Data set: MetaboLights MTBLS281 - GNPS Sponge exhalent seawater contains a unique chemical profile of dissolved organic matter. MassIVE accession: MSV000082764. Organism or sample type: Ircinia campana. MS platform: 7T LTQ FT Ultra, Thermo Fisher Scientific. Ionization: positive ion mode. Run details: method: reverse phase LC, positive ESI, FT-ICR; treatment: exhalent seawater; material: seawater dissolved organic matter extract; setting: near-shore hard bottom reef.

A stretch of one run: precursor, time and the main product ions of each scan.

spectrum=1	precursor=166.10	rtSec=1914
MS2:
    58.9428=4
    95.9431=5
    120.9224=4
    123.9429=100
    124.9833=100
    137.9934=10
    148.0865=16
    149.0233=47

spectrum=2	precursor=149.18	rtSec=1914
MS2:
    66.9159=9
    104.8499=25
    107.1043=20
    107.9810=100
    120.8328=56
    122.0291=17
    132.1073=19
    134.1128=8

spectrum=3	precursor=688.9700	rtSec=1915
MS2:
    219.0531=8
    312.8486=9
    322.2304=14
    343.3354=9
    361.2041=12
    441.1417=10
    447.2431=10
    459.9445=18
    501.2609=9
    520.2927=19
    528.4697=13
    537.8093=12
    569.2545=35
    576.9218=12
    601.9559=10
    608.2922=14
    621.0739=18
    643.1854=22
    644.3526=24
    645.5963=16
    670.3125=12
    671.2200=100

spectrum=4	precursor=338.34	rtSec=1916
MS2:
    167.0397=8
    176.9957=6
    195.1609=7
    215.9984=6
    233.0656=9
    254.1736=7
    262.3051=7
    265.0452=5
    276.2403=6
    279.1134=8
    279.9967=8
    281.9848=8
    292.2130=9
    293.3071=7
    294.1870=8
    295.0658=7
    296.1034=9
    303.2950=43
    310.0373=11
    311.1845=10
    320.1297=40
    321.1719=100

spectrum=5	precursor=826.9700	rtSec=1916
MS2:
    314.0487=75
    382.2884=48
    383.0034=35
    428.4665=88
    461.2651=43
    477.2487=89
    507.2491=43
    569.4200=84
    599.2926=20
    604.1851=62
    609.3409=41
    666.4937=33
    682.3489=81
    689.5324=39
    690.2814=100
    699.1998=41
    759.0822=45
    781.3891=87
    782.5057=54
    790.1259=36
    798.4607=34
    809.0180=64

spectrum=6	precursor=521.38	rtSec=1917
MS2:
    209.9088=8
    327.2152=20
    335.0446=10
    349.2049=49
    355.3359=53
    369.4406=12
    374.0929=8
    375.1513=8
    377.2063=100
    394.3210=10
    407.0662=10
    435.5052=9
    450.4390=12
    461.2120=17
    461.9431=9
    477.2209=27
    478.2223=14
    479.9615=16
    502.4179=8
    503.2148=44
    504.0499=34
    521.3851=76

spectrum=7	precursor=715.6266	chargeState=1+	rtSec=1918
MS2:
    309.3500=100
    362.2619=40
    381.4709=60
    443.3889=56
    486.2150=36
    529.5104=54
    555.3857=52
    569.3439=72
    577.5143=36
    587.4960=49
    595.2988=42
    611.5657=60
    629.9987=42
    645.4089=49
    646.8523=57
    653.1987=43
    657.4893=99
    671.1056=56
    672.2658=63
    680.0081=36
    696.9158=61
    698.2957=76

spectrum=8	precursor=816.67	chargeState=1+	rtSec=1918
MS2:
    383.3253=21
    411.2170=12
    412.4289=12
    439.5051=22
    468.3058=13
    491.0735=15
    498.3020=13
    506.3711=10
    520.5815=12
    521.2358=10
    591.0373=10
    617.0697=13
    647.2219=24
    648.0306=11
    666.0771=9
    668.1712=11
    703.9694=11
    709.3873=23
    755.8993=19
    758.3676=100
    758.9799=22
    769.9550=23

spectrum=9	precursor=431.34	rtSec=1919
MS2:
    284.8875=4
    344.2164=5
    347.0080=4
    361.1270=4
    362.7603=20
    369.2963=7
    371.0451=5
    372.1636=4
    385.0828=8
    387.3495=18
    388.2543=13
    389.2053=5
    390.1342=6
    395.0821=5
    402.1377=5
    403.2289=15
    404.1775=6
    413.2007=100
    414.0835=27

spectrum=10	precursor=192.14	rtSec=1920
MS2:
    94.9135=10
    107.9341=7
    109.9791=11
    118.9330=20
    121.0874=14
    122.0264=17
    131.9170=16
    133.0640=23
    135.1557=9
    136.1095=51
    145.9640=15
    147.9959=15
    149.1140=49
    150.1185=100
    151.0556=67
    163.1269=35
    164.1817=71
    165.1078=14
    174.2017=100
    175.0313=82
    177.0163=61
    183.1210=45

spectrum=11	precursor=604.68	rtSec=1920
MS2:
    347.3766=24
    371.2127=24
    440.4455=24
    451.3177=17
    464.3710=20
    477.1418=63
    494.3750=29
    517.2303=16
    522.1228=24
    535.7692=21
    545.5947=24
    558.2565=40
    560.4903=21
    561.3164=26
    562.3466=21
    568.8356=42
    572.3123=33
    577.2524=37
    586.1282=82
    587.2648=100
    588.4527=24
    595.0460=15

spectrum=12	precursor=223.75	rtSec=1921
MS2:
    123.9248=9
    140.9096=14
    153.0679=13
    155.0221=9
    163.0538=25
    164.0186=29
    164.9351=33
    168.0069=17
    178.1899=22
    179.1149=13
    180.1122=14
    181.1086=30
    181.9909=63
    182.8652=63
    188.1096=9
    192.1751=9
    195.0835=23
    196.1606=14
    205.0764=91
    206.0058=100
    207.0255=33
    209.1893=13

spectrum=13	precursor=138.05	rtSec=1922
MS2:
    71.9167=13
    84.0000=19
    95.0415=87
    96.9003=100
    111.1439=68
    121.0000=20

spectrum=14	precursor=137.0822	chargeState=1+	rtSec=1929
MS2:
    94.8885=100
    96.0043=7
    108.9364=5
    109.9900=22
    119.9328=19

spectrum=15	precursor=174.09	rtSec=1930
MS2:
    132.9125=100
    147.0566=15
    159.0916=5

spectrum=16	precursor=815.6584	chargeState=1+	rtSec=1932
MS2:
    651.5406=100
    725.3790=9
    756.4291=94
    757.5961=73

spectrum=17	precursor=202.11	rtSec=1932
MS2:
    160.0378=15
    161.0027=100
    161.9114=6
    174.0685=8
    174.9833=30
    184.9253=12
    187.0551=7

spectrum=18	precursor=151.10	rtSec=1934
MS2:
    94.9956=4
    109.0114=15
    109.9062=77
    110.9435=100
    123.0440=26
    124.0041=63
    133.1245=4
    133.9756=21

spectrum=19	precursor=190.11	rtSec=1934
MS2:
    111.1135=8
    122.0243=8
    135.9913=4
    137.0705=7
    139.9053=4
    146.8918=9
    148.0773=28
    148.9677=100
    149.9977=39
    160.8171=5
    161.8606=25
    163.1070=60
    172.0921=13
    173.0090=39
    175.1293=5

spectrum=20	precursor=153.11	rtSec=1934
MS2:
    70.9919=5
    96.1154=8
    107.0314=11
    110.0329=41
    110.9620=52
    111.9678=100
    124.0041=12
    124.9327=20
    126.1079=23
    135.0662=30
    135.9575=41

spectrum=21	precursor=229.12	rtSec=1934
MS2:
    94.8687=10
    106.8586=15
    130.8500=7
    133.0547=12
    147.1592=8
    159.1138=8
    161.0697=17
    169.2022=9
    171.0135=13
    172.1259=7
    173.0576=7
    174.0410=7
    183.2268=25
    185.2148=10
    187.2179=77
    188.0933=100
    189.0283=57
    201.0842=44
    202.1032=80
    211.1184=47
    212.2316=48
    214.1938=21

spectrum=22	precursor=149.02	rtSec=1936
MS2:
    80.9107=4
    93.0321=23
    96.0486=7
    107.0057=42
    107.9913=49
    109.1383=5
    121.0702=57
    121.9775=100
    131.0942=14
    131.8698=5
    132.9903=17

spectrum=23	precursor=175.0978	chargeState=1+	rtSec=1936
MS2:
    93.0409=6
    107.0252=11
    119.0115=18
    133.0370=37
    133.9643=100
    135.0000=32
    145.0569=6
    146.9816=78
    148.0102=79
    156.9594=13
    158.2041=16
    160.0199=4

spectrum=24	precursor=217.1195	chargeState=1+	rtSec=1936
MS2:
    110.0608=9
    110.8869=9
    121.0930=6
    132.9306=26
    134.0209=7
    135.1105=18
    146.9859=8
    149.0044=19
    156.9023=17
    158.0778=18
    161.2088=16
    171.1090=7
    173.2084=10
    173.9599=17
    175.0718=100
    175.9983=41
    177.1559=32
    189.1099=28
    190.0505=18
    199.1118=29
    200.1027=12
    202.2207=11

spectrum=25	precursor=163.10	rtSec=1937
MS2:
    81.0168=18
    83.0884=11
    95.0632=6
    97.0019=10
    106.0276=5
    107.0605=42
    118.9741=7
    121.1586=48
    122.0680=100
    122.9665=13
    132.9413=7
    134.9922=84
    135.9628=98
    144.9600=35
    146.0315=42
    148.1102=8

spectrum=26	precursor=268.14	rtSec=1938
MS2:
    186.1525=7
    212.1277=100
    228.1550=9
    240.2396=4
    241.1854=9
    249.8541=5
    251.2145=5
    252.0971=10

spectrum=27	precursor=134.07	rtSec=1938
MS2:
    91.9585=18
    92.9270=100
    106.0500=9
    106.9198=98
    116.9370=34
    119.0554=19

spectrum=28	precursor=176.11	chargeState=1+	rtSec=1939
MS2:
    81.9178=100
    94.9397=11
    132.9295=12
    133.9977=33
    134.9764=100
    136.0569=27
    147.9483=23
    149.1171=57
    158.2021=6
    159.1338=7
    161.0822=27

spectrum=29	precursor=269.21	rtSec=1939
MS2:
    78.9910=10
    95.0172=22
    97.0484=36
    110.9358=30
    128.9420=19
    149.0720=22
    182.8549=13
    195.1190=22
    199.2327=12
    208.9091=20
    212.2671=17
    212.9681=80
    222.9289=31
    223.8937=12
    227.1821=41
    229.1042=40
    241.1649=60
    242.0378=41
    251.1539=100
    252.1452=50
    253.1443=28
    254.0102=30

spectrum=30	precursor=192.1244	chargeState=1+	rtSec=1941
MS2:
    59.9716=76
    96.8820=7
    109.0115=6
    109.9828=100
    112.1251=10
    122.9684=6
    124.1200=8
    134.0376=5
    136.0004=25
    138.1061=5
    149.0030=30
    150.1422=96
    151.0554=93
    152.1381=20
    163.1816=15
    164.1537=33
    165.1839=46
    175.0732=73

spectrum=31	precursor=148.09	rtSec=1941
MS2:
    71.9867=10
    94.9150=8
    104.8959=18
    106.0882=37
    106.9111=100
    108.0177=14
    119.9862=36
    120.9971=31
    130.0296=5
    133.1152=15

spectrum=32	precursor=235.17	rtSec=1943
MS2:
    110.0640=5
    122.9467=4
    150.9466=9
    177.1331=4
    179.0754=100
    189.0444=6
    192.1631=11
    192.9476=6
    207.0025=6
    208.1107=4
    217.0068=14
    218.1781=17

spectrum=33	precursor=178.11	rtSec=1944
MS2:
    94.0814=5
    95.9170=9
    108.0336=8
    109.9969=11
    122.0330=7
    122.8588=6
    134.9011=16
    136.0770=50
    137.0372=100
    138.1241=13
    148.9923=8
    149.9912=15
    150.9945=24
    152.0089=4
    160.0975=20
    161.1423=33
    163.2047=10

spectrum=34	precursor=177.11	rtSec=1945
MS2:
    82.8781=12
    90.9291=7
    107.0438=14
    108.1048=14
    108.8531=21
    117.0319=4
    120.0497=4
    120.9595=16
    121.9867=9
    131.0811=14
    132.9099=40
    134.0410=7
    135.0766=80
    136.0456=90
    137.0155=100
    147.9729=14
    148.9881=68
    149.8218=47
    151.1257=5
    159.1305=58
    159.9766=56
    162.0013=11

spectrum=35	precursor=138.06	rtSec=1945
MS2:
    81.9148=12
    84.0188=6
    94.0420=7
    94.9869=56
    95.9122=100
    97.0162=25
    109.0691=11
    109.9748=45
    110.9480=36
    119.9711=9
    121.0524=32

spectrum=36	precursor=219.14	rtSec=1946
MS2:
    92.9593=23
    110.0530=11
    112.0053=10
    133.1040=14
    136.1146=14
    137.0158=20
    149.1613=41
    151.1372=14
    159.0743=62
    159.8190=12
    163.0765=18
    173.2072=50
    174.0853=13
    175.0917=52
    177.1742=93
    178.1302=46
    179.0827=10
    188.8810=17
    191.0587=100
    200.9655=66
    201.8924=65
    203.0953=71

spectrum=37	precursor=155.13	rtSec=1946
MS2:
    67.9458=6
    72.0920=26
    83.9894=16
    94.8638=6
    95.9304=8
    97.0144=18
    98.0443=30
    99.0695=11
    100.1171=6
    110.8469=25
    111.9763=46
    112.9625=41
    114.0322=100
    123.0463=5
    125.8696=12
    127.0351=27
    128.0035=15
    135.8442=10
    137.1230=27
    138.1008=74

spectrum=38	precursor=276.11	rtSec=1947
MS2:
    112.1076=20
    121.0417=30
    135.1796=17
    135.9161=16
    149.0036=33
    150.1978=30
    151.0656=14
    157.1792=13
    165.9794=28
    172.1808=12
    175.9643=27
    196.8647=10
    204.9621=34
    215.1407=16
    216.2003=7
    218.9463=35
    222.1151=8
    234.0332=17
    248.1298=37
    250.2009=8
    258.2183=100
    259.2768=7

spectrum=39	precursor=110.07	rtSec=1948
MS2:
    67.0131=14
    68.0279=17
    69.0230=74
    81.0728=7
    81.9584=100
    82.9530=38
    94.9327=26

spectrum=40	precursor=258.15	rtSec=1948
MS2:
    93.0686=12
    94.9835=13
    105.9878=19
    126.0883=15
    149.9909=15
    174.7907=23
    176.2014=31
    187.1231=23
    190.1171=13
    199.1439=30
    200.1617=20
    201.9403=23
    213.0217=73
    215.2136=43
    216.0417=57
    217.9834=18
    229.2020=31
    230.1160=58
    231.2136=49
    239.2298=20
    240.0560=47
    241.1514=100

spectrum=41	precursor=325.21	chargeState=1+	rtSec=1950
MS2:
    268.0669=22
    269.1913=100

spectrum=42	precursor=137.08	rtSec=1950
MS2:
    81.0319=7
    94.9602=100
    95.9904=13
    108.9220=15
    109.9621=32
    119.0368=5
    119.9837=9
    121.9185=7

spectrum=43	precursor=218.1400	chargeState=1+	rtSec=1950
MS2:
    96.0885=9
    109.0813=11
    109.9068=10
    135.1116=6
    145.9939=14
    149.0734=18
    150.1883=18
    151.0573=25
    151.9755=8
    160.9317=11
    163.0822=9
    172.0222=37
    174.9267=21
    176.1353=37
    177.0428=76
    178.0954=31
    189.0175=31
    191.0346=27
    200.0681=100
    200.8849=68
    201.9929=12
    203.0745=14

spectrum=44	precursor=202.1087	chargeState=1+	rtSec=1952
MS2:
    106.1126=4
    117.9599=4
    121.1463=7
    121.9801=5
    127.9518=10
    133.0876=7
    133.9071=7
    135.0952=11
    142.0018=5
    146.0567=15
    147.1398=15
    158.1479=9
    159.0459=19
    160.0664=43
    161.0011=100
    161.9976=50
    173.0374=6
    174.1859=54
    175.1869=76
    183.8244=19
    185.1045=45
    187.0082=25

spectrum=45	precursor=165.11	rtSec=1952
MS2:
    83.0892=4
    93.0375=5
    94.9608=10
    95.9261=5
    96.9841=6
    108.9443=21
    111.0526=4
    120.9870=19
    121.9610=8
    122.9880=24
    124.0521=31
    135.9857=6
    136.9678=100
    138.0641=6
    146.9137=14
    148.0184=18
    150.0456=4

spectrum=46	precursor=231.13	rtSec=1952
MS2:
    110.0543=9
    117.0795=11
    120.9590=5
    149.1825=30
    159.1667=7
    162.1228=11
    164.0390=5
    175.0446=65
    176.1648=6
    185.0421=17
    185.8981=7
    187.1534=14
    187.9895=32
    189.0746=100
    190.1655=15
    191.1077=19
    201.9222=9
    203.0410=66
    203.9179=25
    213.0829=37
    214.1411=28
    216.1352=12

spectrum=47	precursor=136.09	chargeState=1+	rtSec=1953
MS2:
    67.9652=10
    94.0088=15
    94.9669=100
    108.0941=27
    108.9562=95
    118.9883=11
    120.9400=16

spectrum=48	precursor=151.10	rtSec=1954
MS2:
    95.0702=17
    107.1435=8
    108.0572=8
    109.0391=53
    109.8984=42
    111.0103=100
    122.0728=9
    123.1013=43
    124.0408=34
    133.1258=32
    134.1061=22
    136.1056=7

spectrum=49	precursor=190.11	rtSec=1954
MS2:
    107.1165=4
    109.0583=8
    110.9253=8
    122.1341=7
    122.9948=5
    132.9370=7
    136.0195=14
    145.9758=6
    147.1195=27
    147.9989=41
    149.0509=100
    150.1212=49
    154.1396=8
    162.0940=38
    163.0579=74
    172.2051=24
    173.1100=23
    175.0950=24
    176.0636=10

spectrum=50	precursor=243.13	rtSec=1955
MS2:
    95.9895=7
    133.8938=6
    136.0026=17
    149.1554=7
    154.0517=7
    157.0368=5
    172.0050=6
    185.1722=7
    188.1706=6
    197.0940=22
    198.2434=7
    199.0469=23
    200.0398=8
    201.1353=23
    202.1190=39
    211.0128=11
    214.0736=14
    215.1526=100
    216.2314=23
    223.9326=10
    225.2076=34
    226.0111=9

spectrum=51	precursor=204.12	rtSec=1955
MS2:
    95.0566=10
    121.1387=13
    122.1499=9
    123.0826=7
    134.1292=13
    137.0120=11
    138.9106=8
    145.0439=17
    145.9525=9
    148.0432=36
    159.0616=7
    160.2099=12
    161.1815=22
    162.0414=25
    163.0878=100
    164.0656=23
    175.2048=46
    176.1614=53
    177.0585=68
    185.9997=14
    187.0584=60
    189.1501=10

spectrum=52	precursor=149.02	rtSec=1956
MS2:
    80.9800=7
    90.9454=5
    93.0101=15
    95.0354=4
    102.9144=5
    105.8929=6
    107.0242=47
    107.9235=29
    109.0421=13
    120.0063=10
    121.0284=100
    121.9943=82
    131.0762=27
    131.9733=13
    132.9199=8

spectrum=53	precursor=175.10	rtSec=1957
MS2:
    93.0541=5
    106.9218=14
    118.9709=17
    121.0644=4
    121.8940=7
    133.1239=47
    133.9990=100
    134.8707=35
    147.0323=78
    148.0095=46
    157.1000=7
    158.0210=38
    159.9017=17

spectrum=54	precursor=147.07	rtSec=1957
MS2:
    90.9157=13
    104.9619=52
    105.9940=41
    106.9625=14
    119.0483=53
    119.9647=100
    128.9748=6
    130.0892=22
    132.0081=11

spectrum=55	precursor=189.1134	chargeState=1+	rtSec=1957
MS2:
    105.0979=12
    107.0555=7
    108.9929=5
    109.9290=6
    119.0235=29
    121.1546=12
    131.0833=4
    135.0878=6
    143.0795=21
    145.0137=24
    146.0825=14
    147.1388=35
    148.0845=33
    148.9235=37
    157.0822=6
    160.0788=6
    160.9856=100
    162.1227=55
    171.2169=30
    172.0706=29
    174.0947=24

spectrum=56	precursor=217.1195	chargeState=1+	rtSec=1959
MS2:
    84.8958=7
    108.9862=4
    110.8425=8
    133.0464=8
    133.8677=4
    135.0372=7
    147.0884=15
    158.0994=6
    161.0817=22
    163.1509=5
    171.1595=9
    173.0576=20
    174.0981=14
    175.0271=100
    176.0795=46
    176.9812=10
    188.9376=48
    189.9674=9
    199.1676=24
    200.1414=28
    201.1045=8
    201.9088=18

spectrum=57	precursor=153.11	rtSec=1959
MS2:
    70.8888=7
    84.0576=4
    96.9515=6
    98.0952=6
    106.9415=7
    108.8644=6
    109.9622=74
    110.9500=47
    111.9810=100
    125.0066=24
    125.9159=32
    135.0506=25
    135.9848=57
    137.9591=4

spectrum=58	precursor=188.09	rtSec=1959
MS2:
    56.0335=14
    67.0079=7
    81.1122=4
    110.9993=10
    120.1137=14
    128.0664=5
    128.9783=11
    132.0141=25
    134.0544=6
    142.8463=20
    144.9751=20
    146.0549=100
    146.9337=91
    148.1395=65
    159.1124=5
    160.1729=53
    160.9339=93
    164.1140=9
    170.1822=71
    171.0850=9
    173.1935=22

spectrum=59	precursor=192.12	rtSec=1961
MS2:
    72.8863=5
    83.0019=6
    97.0541=5
    108.9751=7
    109.9438=100
    123.9439=9
    125.0364=8
    134.0822=10
    136.1025=16
    146.0856=4
    147.8901=6
    149.0703=20
    150.0491=47
    151.1700=65
    151.9674=29
    164.0569=48
    165.1494=47
    174.1005=26
    175.0533=55
    175.8202=6
    177.0371=6

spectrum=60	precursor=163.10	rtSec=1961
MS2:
    81.0134=2
    82.9548=2
    93.0347=3
    93.9810=1
    94.9882=4
    105.0036=2
    106.9283=6
    109.1228=4
    117.1516=1
    117.9736=1
    120.0431=2
    121.0464=12
    122.0644=14
    123.0067=4
    133.9639=2
    134.9587=23
    135.9305=11
    144.9857=9
    145.9882=3
    148.0578=7
    163.0983=100

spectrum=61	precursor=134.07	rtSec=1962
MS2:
    55.9676=5
    81.8920=11
    91.9360=9
    93.0037=74
    105.9333=71
    106.8864=100
    117.0598=27
    119.0626=23
    124.8707=5

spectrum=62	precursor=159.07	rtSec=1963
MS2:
    56.9134=14
    92.9483=7
    101.9639=4
    112.9137=5
    116.9663=32
    118.0508=43
    123.1006=16
    129.0055=10
    131.1116=100
    131.9310=56
    133.1478=19
    141.0314=34
    142.0970=6
    142.9393=5
    144.1387=13

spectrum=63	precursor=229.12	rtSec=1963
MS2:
    105.9287=7
    130.9750=19
    135.8386=9
    145.0087=7
    147.0860=11
    157.2071=8
    163.0888=10
    172.1608=10
    173.0144=21
    174.1573=9
    175.0150=17
    184.0099=6
    186.1472=14
    186.9688=50
    188.1378=40
    189.0196=27
    199.0958=10
    200.1588=20
    201.1013=100
    202.0429=16
    210.9507=59
    212.1225=27
